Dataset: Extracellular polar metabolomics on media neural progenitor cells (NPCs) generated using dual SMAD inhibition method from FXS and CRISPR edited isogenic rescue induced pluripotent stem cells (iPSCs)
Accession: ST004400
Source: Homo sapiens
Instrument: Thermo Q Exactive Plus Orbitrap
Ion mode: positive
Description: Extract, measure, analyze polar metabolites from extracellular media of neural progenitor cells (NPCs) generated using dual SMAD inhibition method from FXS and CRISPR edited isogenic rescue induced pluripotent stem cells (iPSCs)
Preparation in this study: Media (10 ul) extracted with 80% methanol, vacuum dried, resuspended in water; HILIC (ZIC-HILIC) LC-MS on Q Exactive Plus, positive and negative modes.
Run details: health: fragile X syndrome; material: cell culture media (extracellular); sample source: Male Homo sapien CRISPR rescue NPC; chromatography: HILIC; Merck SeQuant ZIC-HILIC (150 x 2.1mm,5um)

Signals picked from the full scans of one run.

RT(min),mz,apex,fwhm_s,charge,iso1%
14.97,197.008,4.8e4,177,-,-
14.97,122.086,4.2e4,22,-,-
14.97,186.112,3.7e4,10,-,-
14.97,312.944,3.4e4,9,-,-
14.99,147.068,4.5e4,75,-,-
14.99,113.060,4.1e4,33,-,-
14.99,107.071,3.8e4,12,-,-
14.99,123.052,3.8e4,13,-,-
15.01,115.050,4.3e4,38,-,-
15.01,164.070,4.3e4,67,-,-
15.01,203.006,3.4e4,13,-,-
15.01,399.013,3.4e4,16,-,-
15.01,209.092,3.3e4,7,-,-
15.04,212.104,3.9e4,10,-,-
15.04,268.118,3.5e4,28,-,-
15.04,177.066,3.5e4,10,-,-
15.04,122.060,3.3e4,12,-,-
15.06,208.133,4.3e4,26,-,-
15.06,117.066,3.8e4,48,-,-
15.06,164.082,2.9e4,14,-,-
15.06,206.102,2.9e4,16,-,-
15.09,119.086,1.2e5,327,-,-
15.09,123.051,5.2e4,109,-,-
15.09,175.108,3.5e4,22,-,-
15.09,140.959,3.3e4,16,-,-
15.11,126.103,3.2e5,13,-,-
15.11,352.921,3.5e4,41,-,-
15.11,210.133,3.5e4,17,-,-
15.11,365.207,3.2e4,13,-,-
15.14,112.040,4.0e4,45,-,-
15.16,118.091,7.9e4,80,-,-
15.16,208.165,3.3e4,12,-,-
15.18,100.040,4.1e4,22,-,-
15.21,218.984,4.2e4,25,-,-
15.21,162.929,3.2e4,19,-,-
15.21,218.936,2.8e4,10,-,-
15.23,118.082,7.2e4,42,-,-
15.23,211.108,6.3e4,161,-,-
15.23,192.138,4.8e4,129,-,-
15.26,375.997,3.1e4,28,-,-
15.30,105.115,3.9e4,17,-,-
15.33,126.103,3.0e5,12,-,-
15.33,170.117,3.3e4,28,-,-
15.35,105.106,7.0e4,14,-,-
15.35,150.055,4.2e4,43,-,-
15.35,155.982,3.9e4,13,-,-
15.35,164.107,3.3e4,29,-,-
15.35,316.189,3.2e4,29,-,-
15.38,88.079,8.8e4,25,-,-
15.38,91.055,8.8e4,20,-,-
15.38,112.039,4.4e4,20,-,-
15.38,75.058,4.2e4,113,-,-
15.38,150.027,3.7e4,14,-,-
15.38,90.080,3.6e4,14,-,-
15.38,168.102,3.5e4,35,-,-
15.40,250.093,5.8e4,10,-,-
15.40,197.128,3.3e4,9,-,-
15.45,213.171,3.0e4,14,-,-
15.47,105.106,6.8e4,17,-,-
15.47,399.013,4.7e4,19,-,-
15.47,122.060,4.4e4,13,-,-
15.47,213.094,3.6e4,35,-,-
15.47,360.149,3.6e4,16,-,-
15.47,175.090,3.4e4,51,-,-
15.47,130.134,3.3e4,19,-,-
15.47,400.244,2.8e4,10,-,-
15.50,137.107,4.4e4,71,-,-
15.50,241.179,3.6e4,13,-,-
15.52,231.181,4.8e4,39,-,-
15.52,157.028,4.0e4,10,-,-
15.55,365.206,4.5e4,43,-,-
15.55,100.025,3.8e4,10,-,-
15.55,126.128,2.8e4,9,-,-
15.57,212.105,4.4e4,16,-,-
15.57,188.129,4.2e4,28,-,-
15.57,313.175,4.1e4,39,-,-
15.57,210.133,4.1e4,16,-,-
15.57,174.149,3.8e4,17,-,-
15.57,257.113,3.3e4,25,-,-
15.59,148.108,5.2e4,132,-,-
15.59,203.006,4.0e4,29,-,-
15.59,90.080,3.9e4,6,-,-
15.59,71.061,3.3e4,14,-,-
15.62,126.103,3.5e5,23,-,-
15.62,195.134,3.7e4,13,-,-
15.62,130.123,3.5e4,30,-,-
15.64,120.024,4.3e4,38,-,-
15.64,149.096,3.9e4,17,-,-
15.64,218.984,3.6e4,19,-,-
15.64,197.128,3.6e4,22,-,-
15.67,208.165,4.9e4,38,-,-
15.69,171.076,4.4e4,42,-,-
15.69,250.093,4.3e4,12,-,-
15.71,155.990,4.5e4,55,-,-
15.71,105.045,4.4e4,14,-,-
15.71,105.115,3.5e4,12,-,-
15.71,191.081,3.3e4,22,-,-
15.74,338.908,5.7e4,101,-,-
15.74,152.082,4.4e4,69,-,-
15.74,123.052,4.1e4,30,-,-
15.76,233.914,5.6e4,54,-,-
15.76,158.117,4.8e4,135,-,-
15.76,195.134,3.9e4,17,-,-
15.79,118.082,7.2e4,55,-,-
15.79,185.128,4.9e4,156,-,-
15.79,152.107,4.0e4,49,-,-
15.79,148.087,3.5e4,9,-,-
15.79,136.950,3.1e4,9,-,-
15.81,370.981,4.8e4,55,-,-
15.81,253.147,4.0e4,14,-,-
15.81,278.995,3.8e4,32,-,-
15.81,195.088,3.4e4,13,-,-
15.83,185.165,3.8e4,39,-,-
15.83,241.179,3.4e4,12,-,-
15.83,100.025,3.0e4,13,-,-
15.86,163.144,3.6e4,56,-,-
15.86,154.123,3.5e4,13,-,-
15.88,126.103,2.9e5,14,-,-
15.88,225.144,5.1e4,113,-,-
15.88,150.027,4.9e4,51,-,-
15.88,179.081,4.6e4,14,-,-
15.88,155.982,4.1e4,45,-,-
15.88,212.105,4.1e4,16,-,-
15.88,248.196,3.8e4,41,-,-
15.88,140.021,3.2e4,22,-,-
15.88,184.097,3.2e4,20,-,-
15.91,200.092,4.0e4,19,-,-
15.91,316.950,3.8e4,13,-,-
15.91,210.133,3.7e4,16,-,-
15.93,112.039,4.8e4,12,-,-
15.93,453.902,4.6e4,88,-,-
15.93,122.077,4.1e4,29,-,-
15.93,240.142,3.0e4,12,-,-
15.96,313.175,3.7e4,30,-,-
15.96,268.089,3.7e4,48,-,-
15.96,81.070,3.6e4,30,-,-
15.98,453.879,4.3e4,13,-,-
15.98,213.171,4.1e4,13,-,-
15.98,234.185,3.8e4,16,-,-
15.98,179.118,3.4e4,19,-,-
16.00,235.913,6.0e4,54,-,-
16.00,107.070,4.1e4,43,-,-
16.00,268.119,4.0e4,10,-,-
16.00,221.074,4.0e4,52,-,-
16.03,105.100,4.8e4,14,-,-
16.03,121.076,3.4e4,32,-,-
16.03,203.006,2.8e4,12,-,-
16.05,91.055,1.1e5,38,-,-
16.08,123.079,2.7e4,17,-,-
16.10,473.851,4.0e4,17,-,-
16.10,186.112,3.8e4,30,-,-
16.10,312.944,3.5e4,20,-,-
16.10,147.055,3.0e4,17,-,-
16.12,133.079,6.1e4,98,-,-
16.12,248.112,3.3e4,12,-,-
16.15,171.076,4.2e4,20,-,-
16.15,178.072,4.2e4,74,-,-
16.15,133.134,4.2e4,10,-,-
16.15,208.165,3.7e4,16,-,-
16.15,162.112,3.5e4,10,-,-
16.15,218.984,3.5e4,10,-,-
16.15,140.021,3.1e4,16,-,-
16.17,145.049,4.3e4,12,-,-
16.17,167.106,3.4e4,16,-,-
16.17,100.025,3.3e4,16,-,-
16.20,126.103,2.7e5,6,-,-
16.20,182.129,3.5e4,12,-,-
16.20,209.092,3.3e4,10,-,-
16.20,73.077,2.9e4,10,-,-
16.25,177.095,3.9e4,14,-,-
16.27,130.134,3.6e4,25,-,-
16.27,175.108,3.4e4,10,-,-
16.27,195.134,2.8e4,7,-,-
16.29,122.086,3.9e4,17,-,-
16.29,398.264,3.7e4,10,-,-
16.32,141.121,5.0e4,45,-,-
16.32,212.105,3.7e4,13,-,-
16.32,123.080,2.7e4,10,-,-
16.34,75.058,4.6e4,10,-,-
16.34,112.039,3.7e4,16,-,-
